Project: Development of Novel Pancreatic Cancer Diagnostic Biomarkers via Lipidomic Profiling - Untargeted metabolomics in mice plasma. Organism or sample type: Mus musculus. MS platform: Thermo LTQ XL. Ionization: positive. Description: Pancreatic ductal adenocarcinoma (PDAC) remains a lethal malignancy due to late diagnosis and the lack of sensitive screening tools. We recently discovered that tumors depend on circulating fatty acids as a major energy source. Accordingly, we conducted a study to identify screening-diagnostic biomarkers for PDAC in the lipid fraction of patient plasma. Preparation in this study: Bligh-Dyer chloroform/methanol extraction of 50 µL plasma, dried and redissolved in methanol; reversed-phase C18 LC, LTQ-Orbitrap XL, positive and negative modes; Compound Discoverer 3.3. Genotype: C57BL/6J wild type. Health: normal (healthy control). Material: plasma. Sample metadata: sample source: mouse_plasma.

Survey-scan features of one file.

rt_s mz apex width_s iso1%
234 372.309 8.5e5 4 -
235 255.242 9.2e6 4 17
235 309.250 9.3e5 2 -
236 301.139 1.6e6 8 -
236 135.101 7.9e5 11 -
237 522.352 4.6e6 4 25
237 546.353 1.8e6 3 -
240 991.668 8.6e5 3 -
241 496.337 4.2e7 6 25
241 518.319 3.6e6 7 26
243 280.262 1.1e6 6 -
244 242.246 1.1e6 3 -
247 522.352 1.6e7 6 29
247 544.335 1.9e6 8 -
248 318.314 2.3e6 9 -
248 104.106 1.3e6 8 -
249 231.250 1.0e6 6 -
249 269.257 3.3e6 4 -
252 256.262 1.8e7 4 17
252 325.309 5.9e6 13 -
252 316.320 2.5e6 11 -
253 230.247 7.9e6 20 -
253 326.311 1.2e6 2 -
254 283.262 2.1e6 12 -
254 510.353 1.6e6 3 -
256 301.140 2.4e6 18 -
257 304.260 3.7e6 4 -
257 365.301 4.1e6 12 -
258 282.278 1.7e7 7 19
258 228.231 3.0e7 5 15
258 270.278 1.9e6 4 -
259 353.264 1.5e6 2 -
263 353.256 1.6e6 2 -
263 651.573 1.9e6 2 -
264 283.273 6.0e7 4 19
264 337.281 2.0e7 3 19
264 240.267 3.5e6 4 -
264 518.320 3.1e6 2 -
265 546.350 1.2e7 3 26
266 524.368 2.5e7 5 28
266 356.293 1.0e6 2 -
270 298.309 4.2e6 4 -
270 281.171 8.5e5 3 -
272 242.247 6.3e6 4 -
272 228.195 3.3e6 4 -
273 270.278 1.2e7 4 17
276 297.289 5.1e6 5 -
278 371.100 4.4e6 7 -
278 351.297 3.5e6 2 -
278 546.351 3.1e6 2 -
279 413.264 2.1e7 7 26
279 104.106 1.9e6 10 -
279 284.293 1.6e7 4 19
279 306.275 5.7e6 3 -
280 279.158 4.2e6 20 -
280 149.023 4.2e6 17 -
281 391.283 3.0e7 8 27
281 424.340 2.9e6 11 -
282 473.315 6.6e6 4 -
283 371.314 1.2e7 7 24
283 310.309 4.5e6 4 -
283 393.296 5.9e6 10 -
284 358.309 3.3e6 3 -
284 259.189 1.9e6 29 -
285 312.325 4.6e6 4 -
287 256.262 7.8e7 5 19
287 298.309 2.3e6 3 -
291 311.304 6.6e7 5 21
291 365.312 1.3e7 4 21
291 268.299 3.7e6 5 -
291 621.602 1.7e6 3 -
292 381.286 2.0e6 5 -
292 104.106 1.3e6 9 -
293 230.247 8.3e5 2 -
296 419.306 2.5e6 4 -
298 326.340 9.1e6 5 21
300 462.144 1.5e6 5 -
300 280.262 1.3e6 4 -
300 445.118 1.7e6 5 -
300 282.278 9.7e5 12 -
302 270.278 9.2e6 5 18
302 298.309 2.1e7 4 20
303 320.291 1.2e6 2 -
303 352.356 9.9e5 3 -
304 312.325 2.0e6 6 -
304 340.355 8.9e5 2 -
306 301.139 1.8e6 8 -
306 505.343 8.8e5 2 -
307 179.063 1.6e6 14 -
309 104.106 1.6e6 7 -
310 435.358 4.5e7 7 28
310 338.340 2.6e7 7 24
310 457.339 7.4e6 8 23
310 323.233 4.5e6 6 -
310 98.984 2.8e6 6 -
310 869.710 1.9e6 3 -
310 211.108 1.7e6 4 -
311 407.384 8.4e6 11 -
311 360.322 4.6e6 9 -
313 408.388 2.0e6 10 -
313 179.063 1.2e6 2 -
314 524.369 1.4e6 8 -
315 340.355 8.7e6 5 24
316 366.321 2.2e6 4 -
317 284.293 7.4e7 7 19
317 391.282 2.1e6 13 -
318 259.189 1.9e6 62 -
318 421.323 4.4e6 4 -
318 279.158 2.1e6 15 -
319 104.106 1.1e6 11 -
319 149.022 1.8e6 17 -
321 298.309 3.1e6 7 -
322 419.343 8.4e5 2 -
323 340.319 8.8e5 3 -
331 155.069 9.5e5 2 -
332 308.293 2.4e6 5 -
333 463.316 3.2e6 11 -
333 104.106 9.2e5 3 -
334 313.236 2.1e6 14 -
335 447.342 1.9e7 20 27
335 871.697 1.1e6 9 -
335 425.360 6.2e7 14 29
335 281.210 5.3e6 14 -
335 400.340 2.3e6 20 -
335 155.069 1.5e6 12 -
335 341.267 1.2e6 9 -
335 127.147 1.1e6 10 -
336 312.324 1.1e6 2 -
339 243.286 9.1e5 7 -
340 242.283 5.6e6 18 -
343 682.632 1.1e6 6 -
345 104.106 8.6e5 4 -
348 259.204 1.3e6 5 -
348 322.309 8.9e5 3 -
349 391.282 9.0e5 32 -
350 413.264 6.4e5 19 -
351 312.325 1.8e6 5 -
352 442.352 4.9e6 6 25
352 426.356 1.6e6 15 -
353 701.556 9.1e5 5 -
354 149.022 1.2e6 36 -
356 104.106 6.9e5 2 -
359 258.278 4.2e7 34 18
359 301.140 2.5e6 36 -
359 281.171 1.2e6 26 -
359 195.035 5.3e5 21 -
360 536.429 5.2e5 12 -
360 157.083 7.5e5 28 -
363 392.371 4.1e5 8 -
368 368.350 7.6e5 13 -
371 806.565 5.1e5 4 -
372 424.449 1.0e6 5 -
375 79.075 7.6e5 33 -
377 685.432 1.0e6 7 -
378 782.566 1.3e6 7 52
378 104.106 9.3e5 10 -
379 663.450 7.8e6 6 44
379 756.549 1.4e6 5 41
379 920.719 6.6e5 6 -
379 354.371 5.3e5 4 -
379 145.917 5.3e5 5 -
380 703.571 3.8e6 4 42
383 806.565 2.4e6 7 46
385 122.125 2.5e5 27 -
387 379.352 7.7e6 7 21
387 209.050 3.4e5 13 -
387 259.203 3.8e5 9 -
387 195.035 2.3e5 11 -
391 782.566 2.2e6 6 45
394 808.581 3.1e5 4 -
398 760.572 3.2e5 10 -
405 780.547 2.0e5 11 -
408 256.262 2.7e5 23 -
409 209.050 3.9e5 12 -
410 135.101 3.7e5 16 -
410 284.293 2.8e5 28 -
410 195.035 2.7e5 12 -
410 272.293 3.0e5 10 -
411 259.281 7.3e5 7 -
413 281.171 3.7e5 8 -
414 452.480 1.6e6 10 35
415 369.349 1.2e7 8 27
417 784.581 1.7e6 9 50
417 782.566 9.5e5 8 48
418 758.566 3.2e6 8 44
418 115.262 5.3e5 2 -
418 808.581 5.3e5 9 -
419 104.106 9.7e5 13 -
419 259.281 6.1e5 3 -
420 391.282 6.3e5 13 -
421 279.158 8.4e5 15 -
422 281.171 5.8e5 9 -
422 301.139 1.1e6 14 -
422 149.022 8.0e5 13 -
426 834.596 5.8e5 5 -
426 734.566 5.6e5 5 -
426 115.245 2.7e5 7 -
429 782.564 2.4e5 5 -
430 760.582 2.2e6 7 44
432 762.588 2.7e5 3 -
438 810.596 1.7e6 8 43
438 383.365 2.9e5 5 -
440 259.203 4.7e5 14 -
440 466.495 2.1e5 3 -
442 143.045 2.0e5 3 -
443 788.603 2.7e5 7 -
445 786.596 2.3e6 15 47
447 185.092 2.8e5 10 -
450 808.578 2.8e5 8 -
450 115.228 2.4e5 3 -
454 122.125 2.7e5 26 -
458 272.293 1.3e6 39 -
458 421.399 4.7e5 7 -
463 480.511 5.4e6 12 35
464 812.612 3.3e5 2 -
469 104.106 7.1e5 37 -
475 259.281 6.5e5 17 -
475 195.035 4.8e5 32 -
475 787.600 3.4e5 4 -
476 259.189 1.4e6 47 -
480 185.092 5.2e5 17 -
480 143.045 4.5e5 10 -
481 494.527 1.1e6 21 -
481 413.264 4.2e5 9 -
482 135.101 6.8e5 67 -
487 259.261 5.5e5 5 -
488 788.613 7.2e5 9 -
496 270.314 6.7e6 18 21
499 104.106 7.5e5 5 -
503 104.106 6.9e5 5 -
503 259.281 5.6e5 5 -
509 286.309 3.7e7 52 19
514 259.263 8.4e5 13 -
515 185.092 5.3e5 7 -
516 259.189 1.3e6 16 -
516 259.281 8.1e5 6 -
518 259.200 1.3e6 6 -
519 647.456 1.4e6 11 -
521 104.106 6.9e5 4 -
522 259.189 1.3e6 3 -
522 648.460 6.9e5 5 -
524 259.263 7.4e5 3 -
526 508.542 7.2e6 13 35
526 185.092 6.3e5 12 -
527 573.514 7.1e5 6 -
529 259.281 8.1e5 6 -
532 259.262 7.9e5 5 -
535 149.022 1.3e6 570 -
538 259.200 1.3e6 21 -
538 259.281 8.5e5 21 -
545 463.445 2.0e7 10 29
546 522.558 7.2e5 9 -
557 369.350 1.3e6 75 -
560 104.106 7.5e5 13 -
567 259.201 1.3e6 4 -
567 259.281 8.4e5 5 -
567 143.045 6.3e5 14 -
570 104.106 8.3e5 12 -
575 272.293 5.7e5 21 -
591 258.278 5.7e6 153 -
591 279.158 1.7e6 206 -
591 259.189 1.6e6 43 -
591 391.282 1.0e6 245 -
591 259.263 1.0e6 43 -
605 536.574 5.4e6 14 35
606 259.202 1.4e6 17 -
606 601.546 9.7e5 10 -
615 494.527 6.7e5 4 -
623 104.106 7.5e5 8 -
628 272.293 5.4e5 7 -
638 259.189 1.3e6 12 -
638 259.266 8.8e5 5 -
640 259.281 9.1e5 9 -
644 259.202 1.2e6 8 -
657 115.014 5.9e5 17 -
675 171.098 5.5e5 10 -
683 482.951 8.8e5 89 -
695 369.350 1.3e6 39 -
702 719.570 1.1e6 36 -
709 629.577 7.4e5 12 -
719 482.951 6.4e5 10 -
722 171.098 5.4e5 10 -
724 522.558 6.5e5 7 -
725 482.951 5.2e5 16 -
732 282.174 5.1e5 7 -
740 365.301 1.0e6 238 -
742 226.950 6.0e5 43 -
762 393.295 7.5e5 183 -
769 414.267 4.9e5 9 -
772 282.174 5.3e5 32 -
777 171.098 7.0e5 59 -
778 83.046 7.8e5 4 -
778 226.950 6.8e5 28 -
793 171.098 6.0e5 11 -
803 369.349 6.4e6 41 26
803 695.570 4.7e6 40 -
806 696.574 2.2e6 39 -
807 115.014 6.9e5 146 -
811 533.524 7.1e6 18 34
811 226.950 7.0e5 32 -
827 259.189 1.3e6 392 -
846 282.174 5.7e5 6 -
861 282.174 6.0e5 37 -
872 83.046 4.9e5 4 -
879 365.301 1.2e6 115 -
879 414.267 5.6e5 14 -
879 83.046 5.5e5 4 -
884 393.295 7.7e5 106 -
893 158.963 5.3e5 21 -
898 83.046 5.4e5 3 -
901 414.267 5.5e5 15 -
936 671.570 5.3e6 42 -
936 673.577 6.0e5 5 -
939 369.349 6.2e6 47 29
939 672.573 2.5e6 43 -
953 209.051 1.3e6 546 -
972 561.555 1.7e6 21 -
1001 282.174 5.6e5 48 -
1007 171.098 7.8e5 217 -
1015 301.139 8.4e6 475 17
1015 281.171 3.9e6 478 -
1015 309.202 1.0e6 478 -
1015 115.014 8.2e5 227 -
1015 393.296 7.9e5 82 -
1027 413.264 2.1e6 467 24
1027 185.092 1.4e6 419 -
1027 143.045 1.3e6 414 -
1034 369.349 4.8e5 13 -
1037 195.035 7.7e5 20 -
1045 115.014 3.3e5 4 -
1052 294.937 6.8e5 14 -
1053 158.963 2.3e6 14 -
1053 90.976 1.1e6 14 -
1053 362.924 5.7e5 12 -
1053 226.950 3.4e6 13 -
1053 83.046 9.4e5 17 -
1053 134.117 5.8e5 13 -
1053 118.122 4.9e5 13 -
1061 220.933 5.2e5 6 -
1062 279.158 3.9e5 4 -
1064 145.016 7.3e6 10 -
1064 205.074 5.9e6 12 -
1064 161.065 1.0e6 7 -
1064 163.027 5.0e5 10 -
1064 116.985 4.6e5 6 -
1065 177.043 7.8e5 13 -
1065 274.974 5.4e5 5 -
1066 189.096 3.8e6 8 12
1066 129.039 1.0e6 7 -
1066 191.022 7.1e5 11 -
1066 206.077 4.4e5 5 -
1069 185.092 3.7e5 23 -
1072 149.022 4.2e5 14 -
1072 369.350 3.9e5 31 -
1089 149.041 3.9e5 6 -
1091 149.022 4.0e5 2 -
1095 149.116 2.7e5 4 -
1096 149.041 3.8e5 2 -
1104 149.116 2.6e5 6 -
1104 115.260 2.9e5 4 -
1104 391.282 2.5e5 6 -
1107 369.349 2.8e5 4 -
1109 149.042 4.0e5 14 -
1112 149.036 4.1e5 4 -
1120 369.350 2.5e5 11 -
1120 149.035 5.0e5 4 -
1127 149.035 4.5e5 2 -
1129 115.250 2.8e5 3 -
1133 149.023 5.2e5 3 -
1153 149.034 6.1e5 25 -
1167 149.034 6.5e5 10 -
1175 149.116 3.2e5 5 -
1192 205.085 2.7e5 3 -
